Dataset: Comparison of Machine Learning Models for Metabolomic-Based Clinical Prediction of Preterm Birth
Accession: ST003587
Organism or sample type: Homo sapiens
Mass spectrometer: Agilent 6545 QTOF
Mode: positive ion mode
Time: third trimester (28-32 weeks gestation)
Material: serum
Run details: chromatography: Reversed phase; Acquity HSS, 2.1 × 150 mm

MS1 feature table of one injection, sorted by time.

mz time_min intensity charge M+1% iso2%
559.308 4.00 2.8e3 1 24 -
189.014 4.00 2.5e3 - - -
388.219 4.00 2.0e3 1 22 -
764.430 4.00 1.9e3 - - -
265.104 4.00 8.5e2 - - -
214.154 4.00 7.6e2 - - -
158.048 4.00 6.9e2 - - -
112.515 4.00 5.9e2 - - -
557.293 4.00 8.6e2 - - -
179.068 4.01 5.0e3 1 8 -
350.171 4.01 1.5e3 - - -
601.319 4.01 1.1e3 1 32 -
305.147 4.01 1.0e3 - - -
154.050 4.01 7.3e2 - - -
915.501 4.01 6.7e2 1 44 -
335.157 4.01 6.4e2 - - -
192.099 4.01 5.9e2 - - -
204.159 4.01 1.9e3 - - -
631.329 4.01 7.3e2 - - -
255.119 4.02 3.2e3 - - -
700.387 4.02 3.0e3 - - -
728.382 4.02 2.2e3 1 41 -
363.161 4.02 1.3e3 - - -
226.106 4.02 9.6e2 - - -
297.129 4.02 6.5e2 - - -
239.088 4.02 4.5e3 - - -
253.104 4.02 2.1e3 - - -
287.146 4.02 9.6e2 - - -
307.162 4.02 8.1e2 - - -
290.158 4.02 6.5e2 - - -
386.203 4.03 1.5e3 - - -
548.292 4.03 5.9e2 - - -
667.377 4.04 1.4e3 - - -
701.390 4.04 8.7e2 - - -
196.058 4.04 1.3e3 - - -
504.266 4.04 6.0e2 - - -
251.088 4.05 1.0e3 - - -
213.073 4.05 2.4e3 - - -
524.283 4.06 1.8e3 - - -
189.050 4.06 1.3e3 - - -
463.290 4.06 8.3e2 - - -
196.099 4.07 4.9e3 - - -
97.065 4.07 1.5e3 - - -
616.368 4.07 1.2e3 1 40 -
165.048 4.07 2.2e3 - - -
155.107 4.07 1.2e3 - - -
525.284 4.08 6.9e2 - - -
211.057 4.08 2.0e3 - - -
100.076 4.08 1.8e3 - - -
308.688 4.08 7.3e2 - - -
366.237 4.09 3.5e3 - - -
95.086 4.09 1.5e3 - - -
275.079 4.09 1.2e3 - - -
235.070 4.09 7.7e2 - - -
209.078 4.10 5.0e3 1 11 -
361.182 4.10 1.6e3 - - -
219.099 4.10 6.3e2 - - -
206.154 4.10 6.3e2 - - -
127.039 4.10 6.7e2 - - -
640.360 4.11 2.3e3 1 23 -
441.245 4.11 1.8e3 - - -
115.040 4.11 1.0e3 - - -
138.054 4.11 7.9e2 - - -
316.685 4.11 6.2e2 - - -
317.206 4.11 3.9e3 1 16 -
594.324 4.11 2.3e3 1 27 -
255.084 4.11 9.6e2 - - -
632.363 4.12 8.4e2 - - -
161.560 4.12 8.3e2 - - -
227.125 4.12 1.3e3 - - -
127.056 4.12 1.3e3 - - -
147.031 4.12 1.0e3 - - -
243.083 4.13 1.3e3 - - -
116.106 4.13 1.1e3 - - -
612.334 4.13 9.1e2 - - -
335.658 4.13 7.2e2 - - -
186.068 4.14 7.0e2 - - -
251.125 4.15 3.7e3 1 12 -
203.138 4.15 2.1e3 - - -
95.049 4.15 1.1e3 - - -
141.091 4.15 1.0e3 - - -
344.193 4.15 4.4e3 1 19 -
163.073 4.15 3.4e3 1 9 -
263.138 4.15 3.0e3 - - -
99.080 4.15 6.3e2 - - -
189.050 4.16 1.5e3 - - -
201.109 4.16 1.4e3 - - -
183.033 4.16 7.8e2 - - -
398.203 4.16 6.7e2 - - -
221.128 4.16 1.7e3 - - -
202.596 4.16 7.5e2 - - -
112.533 4.16 6.7e2 - - -
753.449 4.17 1.7e3 1 37 -
127.074 4.17 1.2e3 - - -
205.085 4.17 9.3e2 - - -
152.036 4.17 7.2e2 - - -
257.099 4.17 1.6e3 - - -
263.052 4.18 4.2e3 1 12 -
180.065 4.18 1.6e3 - - -
253.153 4.18 8.3e2 - - -
446.225 4.18 7.5e2 - - -
305.147 4.18 6.8e2 - - -
105.033 4.18 2.6e3 - - -
207.100 4.18 1.9e3 - - -
550.259 4.18 1.2e3 2 54 -
160.133 4.18 1.1e3 - - -
223.060 4.18 1.0e3 - - -
202.047 4.18 8.9e2 - - -
149.023 4.18 8.6e2 - - -
224.029 4.18 7.4e2 - - -
626.351 4.19 3.6e3 1 28 8
333.149 4.19 1.5e3 - - -
839.450 4.19 1.3e3 - - -
372.497 4.19 1.2e3 3 66 -
509.272 4.19 9.1e2 1 33 -
218.063 4.19 7.4e2 - - -
742.397 4.19 6.5e2 1 43 -
558.241 4.20 6.5e2 2 61 -
197.115 4.20 4.1e3 1 13 -
653.368 4.20 1.8e3 - - -
116.550 4.21 6.5e2 - - -
191.029 4.21 6.0e2 - - -
193.143 4.21 2.4e3 - - -
291.167 4.21 1.2e3 - - -
227.149 4.21 1.2e3 - - -
407.188 4.22 8.8e2 - - -
128.048 4.22 6.4e2 - - -
123.080 4.23 4.1e3 1 12 -
148.562 4.23 2.5e3 - - -
301.095 4.23 1.7e3 - - -
671.379 4.23 9.0e2 - - -
139.006 4.23 6.1e2 - - -
811.455 4.23 3.4e3 1 33 -
614.780 4.23 3.4e3 2 62 -
311.885 4.23 1.4e3 2 28 -
402.862 4.23 1.4e3 3 76 -
294.085 4.23 1.3e3 - - -
453.244 4.23 1.1e3 - - -
312.137 4.23 8.7e2 - - -
654.360 4.23 6.4e2 - - -
659.360 4.23 6.2e2 - - -
251.125 4.24 3.8e3 - - -
415.511 4.24 3.4e3 3 64 -
235.094 4.24 1.8e3 - - -
622.763 4.24 1.3e3 2 58 -
364.221 4.24 1.2e3 - - -
778.445 4.24 9.9e2 - - -
625.771 4.24 9.1e2 2 65 -
129.091 4.24 8.7e2 - - -
610.319 4.24 8.4e2 - - -
513.302 4.24 8.4e2 - - -
797.439 4.24 7.6e2 1 42 -
497.272 4.24 1.7e3 - - -
353.490 4.24 1.5e3 3 53 -
287.145 4.24 1.3e3 - - -
217.098 4.24 8.8e2 - - -
116.107 4.24 8.0e2 - - -
727.435 4.24 6.6e2 - - -
670.376 4.25 3.1e3 - - -
521.749 4.25 1.3e3 2 50 -
908.507 4.25 7.1e2 - - -
229.104 4.26 5.1e3 1 11 -
635.350 4.26 2.0e3 1 45 -
723.403 4.26 1.2e3 - - -
686.807 4.26 3.9e3 2 67 -
463.529 4.26 3.5e3 3 64 -
450.880 4.26 2.7e3 3 66 -
361.152 4.26 1.7e3 - - -
694.789 4.26 1.4e3 2 68 -
253.140 4.26 1.2e3 - - -
697.797 4.26 9.1e2 2 77 -
347.899 4.27 2.4e3 2 29 -
765.417 4.27 2.1e3 - - -
348.150 4.27 1.7e3 - - -
950.518 4.27 1.3e3 1 55 -
257.062 4.27 1.2e3 - - -
326.141 4.27 1.1e3 - - -
175.073 4.27 9.6e2 - - -
651.273 4.27 6.0e2 2 66 -
434.518 4.27 1.8e3 3 64 -
643.291 4.27 1.6e3 2 58 -
207.063 4.27 1.1e3 - - -
421.869 4.27 9.0e2 3 89 -
179.154 4.27 7.9e2 - - -
714.401 4.27 6.9e2 1 42 -
889.513 4.28 1.0e3 - - -
705.392 4.28 1.7e3 1 48 -
208.094 4.28 1.7e3 - - -
668.361 4.28 1.2e3 1 44 -
555.312 4.28 6.1e2 - - -
177.052 4.29 1.9e3 - - -
221.078 4.29 1.2e3 - - -
768.848 4.29 1.1e3 2 88 -
205.083 4.29 9.9e2 - - -
766.417 4.29 7.7e2 - - -
372.219 4.29 7.7e2 - - -
615.334 4.29 6.8e2 - - -
162.128 4.29 6.4e2 - - -
825.468 4.29 6.3e2 - - -
169.086 4.29 2.1e3 - - -
194.115 4.29 9.8e2 - - -
152.070 4.29 9.5e2 - - -
319.168 4.29 8.0e2 - - -
215.022 4.29 6.1e2 - - -
273.130 4.30 1.7e3 - - -
135.080 4.30 1.1e3 - - -
513.267 4.30 7.1e2 - - -
737.419 4.31 3.1e3 1 38 -
234.110 4.31 2.7e3 1 15 -
712.387 4.31 1.2e3 1 39 -
853.465 4.31 6.8e2 - - -
363.197 4.31 3.0e3 - - -
267.120 4.31 2.8e3 1 15 -
255.119 4.31 1.8e3 - - -
552.314 4.31 1.6e3 - - -
271.114 4.31 1.5e3 - - -
109.101 4.31 7.4e2 - - -
195.099 4.32 4.0e3 - - -
134.060 4.32 9.1e2 - - -
432.279 4.32 7.3e2 - - -
170.095 4.32 6.0e2 - - -
254.136 4.32 1.0e3 - - -
781.444 4.33 2.6e3 1 35 -
202.180 4.33 1.6e3 - - -
418.229 4.33 7.6e2 - - -
922.523 4.33 2.8e3 1 42 12
386.203 4.33 1.6e3 1 20 -
419.756 4.33 1.2e3 - - -
275.144 4.34 1.7e3 - - -
211.132 4.34 9.2e2 - - -
744.321 4.34 4.5e3 2 73 -
501.871 4.34 4.2e3 3 75 -
489.222 4.34 3.7e3 3 68 -
376.906 4.34 1.7e3 - - -
752.302 4.34 1.3e3 2 85 -
755.310 4.34 1.1e3 2 72 -
263.149 4.34 7.5e2 - - -
376.656 4.35 2.5e3 2 34 -
257.135 4.35 2.2e3 - - -
214.105 4.35 2.0e3 - - -
496.549 4.35 6.3e2 3 73 -
154.086 4.36 3.9e3 1 10 -
136.075 4.36 8.1e2 - - -
400.219 4.36 1.4e3 1 26 -
876.487 4.36 1.4e3 - - -
834.471 4.36 8.0e2 1 52 -
114.091 4.37 1.6e3 - - -
179.067 4.37 1.2e3 - - -
583.310 4.37 6.6e2 - - -
247.141 4.37 6.5e2 - - -
120.055 4.37 9.4e2 - - -
620.340 4.37 7.9e2 - - -
779.432 4.38 8.8e2 - - -
545.270 4.38 6.9e2 2 54 -
213.110 4.38 4.8e3 - - -
166.122 4.38 2.5e3 - - -
303.140 4.38 2.0e3 - - -
161.057 4.38 1.1e3 - - -
721.389 4.38 6.5e2 1 51 -
763.435 4.39 4.8e3 1 40 -
293.083 4.39 1.9e3 - - -
427.753 4.39 9.9e2 - - -
209.078 4.39 5.1e3 1 8 -
239.088 4.40 3.2e3 - - -
816.460 4.40 1.0e3 - - -
235.070 4.41 1.7e3 - - -
377.176 4.41 7.5e2 - - -
420.257 4.41 6.6e2 - - -
477.305 4.41 3.9e3 1 25 -
284.146 4.41 2.3e3 1 15 -
361.182 4.42 2.3e3 1 18 -
739.329 4.42 1.5e3 2 74 -
263.124 4.42 5.9e2 - - -
111.117 4.43 1.3e3 - - -
172.133 4.43 8.2e2 - - -
183.101 4.43 1.9e3 - - -
609.789 4.43 1.5e3 2 64 -
486.280 4.43 8.4e2 - - -
303.167 4.43 7.7e2 - - -
516.758 4.44 1.3e3 2 53 -
749.382 4.44 4.4e3 1 33 10
746.419 4.44 1.2e3 - - -
663.382 4.44 1.1e3 - - -
747.419 4.44 9.7e2 - - -
475.791 4.44 7.4e2 - - -
497.773 4.45 7.0e2 - - -
989.565 4.45 4.3e3 1 48 13
171.099 4.45 2.7e3 - - -
139.075 4.45 1.3e3 - - -
823.455 4.45 8.4e2 - - -
248.125 4.45 6.4e2 - - -
874.502 4.46 3.3e3 1 53 -
892.512 4.47 1.8e3 1 46 -
709.411 4.47 9.6e2 1 29 -
987.559 4.47 7.2e2 - - -
209.115 4.47 1.9e3 - - -
258.131 4.47 1.2e3 - - -
506.276 4.47 9.6e2 2 57 -
251.088 4.47 8.0e2 - - -
973.562 4.48 1.4e3 1 29 -
217.106 4.48 1.0e3 - - -
212.118 4.48 8.9e2 - - -
475.290 4.48 1.4e3 - - -
494.274 4.48 7.2e2 2 70 -
331.171 4.48 6.5e2 - - -
407.223 4.49 1.5e3 1 28 -
155.107 4.49 9.3e2 - - -
483.286 4.49 7.9e2 - - -
185.128 4.49 2.8e3 1 10 -
240.180 4.49 2.7e3 1 12 -
223.154 4.49 1.5e3 - - -
174.128 4.50 3.7e3 1 14 -
531.325 4.50 7.3e2 - - -
624.336 4.50 6.5e2 - - -
175.073 4.50 3.6e3 - - -
254.136 4.50 9.2e2 - - -
153.091 4.50 8.1e2 - - -
927.528 4.50 6.7e2 - - -
289.155 4.50 6.5e2 - - -
774.449 4.50 6.1e2 - - -
505.271 4.50 6.1e2 - - -
225.110 4.51 3.5e3 1 14 -
848.487 4.51 2.0e3 1 45 -
194.115 4.51 1.4e3 - - -
511.287 4.51 1.2e3 - - -
344.193 4.51 1.1e3 - - -
222.110 4.52 8.3e2 - - -
731.408 4.52 7.2e2 1 55 -
666.380 4.52 6.7e2 - - -
207.099 4.52 1.8e3 - - -
890.501 4.52 7.2e2 - - -
197.115 4.53 3.7e3 1 11 -
542.314 4.53 6.3e2 - - -
420.294 4.53 6.3e2 - - -
229.104 4.54 4.9e3 1 11 -
552.806 4.54 1.2e3 2 96 -
123.044 4.54 7.9e2 - - -
514.306 4.54 1.7e3 - - -
567.331 4.54 1.3e3 - - -
561.811 4.54 1.2e3 2 62 -
857.487 4.54 8.1e2 - - -
289.159 4.54 7.5e2 - - -
985.570 4.55 2.1e3 1 57 -
608.340 4.55 1.6e3 2 45 -
959.555 4.55 1.4e3 - - -
530.824 4.55 1.2e3 - - -
120.081 4.55 8.7e2 - - -
858.487 4.55 7.5e2 - - -
301.151 4.55 7.4e2 - - -
565.282 4.55 6.0e2 - - -
166.086 4.55 2.5e3 - - -
204.063 4.55 9.0e2 - - -
541.814 4.55 8.0e2 - - -
170.117 4.56 1.7e3 - - -
142.122 4.56 7.2e2 - - -
188.127 4.56 7.1e2 - - -
560.805 4.56 6.8e2 - - -
386.203 4.57 4.4e3 1 17 -
248.125 4.57 1.4e3 - - -
213.073 4.57 1.5e3 - - -
253.140 4.57 1.5e3 - - -
294.690 4.57 1.3e3 - - -
617.345 4.57 1.1e3 2 71 -
313.664 4.57 1.0e3 2 41 -
121.101 4.57 8.1e2 - - -
180.102 4.57 7.2e2 - - -
588.374 4.58 3.6e3 1 26 -
240.156 4.58 1.6e3 - - -
566.330 4.58 3.8e3 - - -
129.091 4.58 3.3e3 1 11 -
616.342 4.58 7.8e2 - - -
224.127 4.58 6.5e2 - - -
358.208 4.59 1.5e3 1 24 -
196.095 4.59 1.1e3 - - -
538.821 4.59 7.0e2 - - -
347.166 4.59 1.3e3 1 19 -
960.555 4.59 6.7e2 - - -
777.447 4.59 6.1e2 - - -
123.080 4.60 2.9e3 1 11 -
323.122 4.60 1.2e3 - - -
111.080 4.60 8.1e2 - - -
283.163 4.60 7.2e2 - - -
929.545 4.60 4.8e3 1 47 -
460.734 4.60 3.0e3 2 44 -
594.353 4.60 6.6e2 2 72 -
199.132 4.61 2.1e3 - - -
402.235 4.61 2.0e3 1 20 -
586.357 4.61 9.8e2 2 69 -
481.275 4.61 7.8e2 - - -
174.092 4.62 5.2e3 2 15 -
150.089 4.62 5.1e3 - - -
239.070 4.62 3.9e3 1 12 -
255.119 4.62 2.8e3 - - -
58.065 4.62 2.5e3 - - -
276.180 4.62 7.4e2 - - -
143.060 4.62 7.2e2 - - -
393.183 4.62 7.0e2 - - -
104.044 4.63 3.0e3 - - -
193.082 4.63 2.9e3 1 9 -
138.062 4.63 1.6e3 - - -
